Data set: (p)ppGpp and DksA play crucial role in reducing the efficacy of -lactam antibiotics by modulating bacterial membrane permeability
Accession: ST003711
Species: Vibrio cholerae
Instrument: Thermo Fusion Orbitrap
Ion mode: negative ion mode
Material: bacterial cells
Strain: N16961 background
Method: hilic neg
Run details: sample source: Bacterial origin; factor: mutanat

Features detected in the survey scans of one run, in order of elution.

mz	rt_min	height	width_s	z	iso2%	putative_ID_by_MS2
551.0325	7.52	1.4e7	18	1	3
633.0355	7.52	7.9e6	18	1	4
715.0385	7.52	4.8e6	18	1	5
797.0420	7.52	1.5e6	16	1	6
427.0187	7.52	1.4e6	25	-	-
879.0453	7.52	7.5e5	16	1	6
961.0486	7.52	3.8e5	16	1	8
780.0017	7.52	3.1e5	16	2	-
615.9954	7.52	3.1e5	21	-	-
850.0247	7.52	2.8e5	14	1	-
768.0214	7.52	2.5e5	14	1	-
862.0047	7.52	2.5e5	16	1	-
727.0197	7.52	2.1e5	14	2	-
668.9776	7.52	1.8e5	23	-	-
140.5722	7.52	1.7e5	26	-	-
932.0280	7.52	1.6e5	14	1	-
686.0180	7.52	1.4e5	14	-	-
973.0291	7.52	1.3e5	11	1	-
838.0438	7.52	1.2e5	12	2	-
903.5084	7.52	1.1e5	12	-	-
873.9858	7.52	1.1e5	19	-	-
862.5068	7.52	1.0e5	14	-	-
920.0471	7.52	9.5e4	16	2	-
645.0166	7.52	8.9e4	16	-	-
809.5245	7.52	8.8e4	16	2	-
879.5469	7.52	8.7e4	12	-	-
792.4840	7.52	7.6e4	18	-	-
932.5292	7.52	7.4e4	16	2	-
937.0012	7.52	6.3e4	18	-	-
702.9706	7.52	6.2e4	25	-	-
263.0127	7.55	2.0e6	28	-	-
567.0064	7.55	8.1e5	7	1	-
649.0096	7.55	6.2e5	7	1	-
181.0094	7.55	5.9e5	28	1	-
731.0129	7.55	3.6e5	7	1	-
124.0015	7.55	3.0e5	9	-	-
493.9940	7.55	1.4e5	25	-	-
836.9772	7.55	1.1e5	7	-	-
634.9941	7.55	1.0e5	7	-	-
552.9908	7.55	1.0e5	7	-	-
746.9874	7.55	9.8e4	5	-	-
127.9964	7.55	8.6e4	26	-	-
594.9900	7.55	7.5e4	21	-	-
403.0002	7.58	9.9e5	9	1	7
320.9971	7.58	9.6e5	7	1	7
485.0033	7.58	9.6e5	7	1	7
99.0062	7.58	6.3e5	33	-	-
590.9677	7.58	2.3e5	7	1	-
672.9710	7.58	2.3e5	7	1	-
442.9928	7.58	2.1e5	7	-	-
238.9940	7.58	1.6e5	9	-	-
508.9645	7.58	1.5e5	7	-	-
754.9740	7.58	1.4e5	7	-	-
388.9845	7.58	1.2e5	7	-	-
524.9958	7.58	1.2e5	7	-	-
470.9877	7.58	1.2e5	9	-	-
664.9840	7.58	1.2e5	5	-	-
918.9804	7.58	1.2e5	7	-	-
306.9816	7.58	6.9e4	7	-	-
360.9897	7.61	2.5e5	9	1	-
246.9813	7.61	2.2e5	9	-	-
278.9866	7.61	1.3e5	9	-	-
426.9616	7.61	9.1e4	9	-	-
166.9836	7.61	8.8e4	11	-	-
262.9553	7.67	8.1e4	30	1	-
133.0141	7.76	6.3e4	11	-	-	C4H5O5-
96.9696	8.20	2.3e5	838	-	-	H2O4P-
145.0981	8.52	7.2e5	12	1	-
133.0141	8.52	9.3e4	76	1	-	C4H5O5-
173.1043	8.61	4.4e5	12	1	-	C6H14N4O2 [M-H]-
131.0824	8.61	6.9e4	14	-	-
121.0293	9.91	6.5e4	368	-	-
108.9018	12.63	8.3e4	184	-	-
98.9667	12.63	8.1e4	69	-	-
116.9723	14.91	6.5e4	105	-	-
201.0255	15.25	9.6e4	478	-	-
116.9723	15.51	6.4e4	40	-	-
217.0031	16.70	1.4e5	556	-	-
122.0246	18.74	7.5e4	158	-	-
89.0242	19.06	6.2e4	506	-	-
297.1531	19.42	2.8e5	11	1	3	C16H25O3S-
227.0049	19.42	1.1e5	646	-	-
311.1689	19.45	9.0e5	9	1	5	C17H27O3S-
325.1845	19.48	8.2e5	9	1	5
279.2331	19.48	1.1e5	9	1	-
255.2331	19.51	1.1e6	12	1	1	C16H31O2-
281.2488	19.51	2.1e5	9	1	-
339.2001	19.51	2.0e5	9	1	5
283.2644	19.53	1.1e6	11	1	2
166.9836	19.59	1.5e5	659	-	-
378.2280	19.74	1.6e5	82	1	30
134.8945	20.30	6.7e4	117	-	-
135.9208	21.49	6.2e4	51	-	-
135.9208	21.69	6.5e4	78	-	-
101.0606	22.11	6.6e4	174	-	-	C5H9O2-
197.8079	22.22	6.7e4	66	-	-
128.9594	22.58	6.9e4	20	-	-
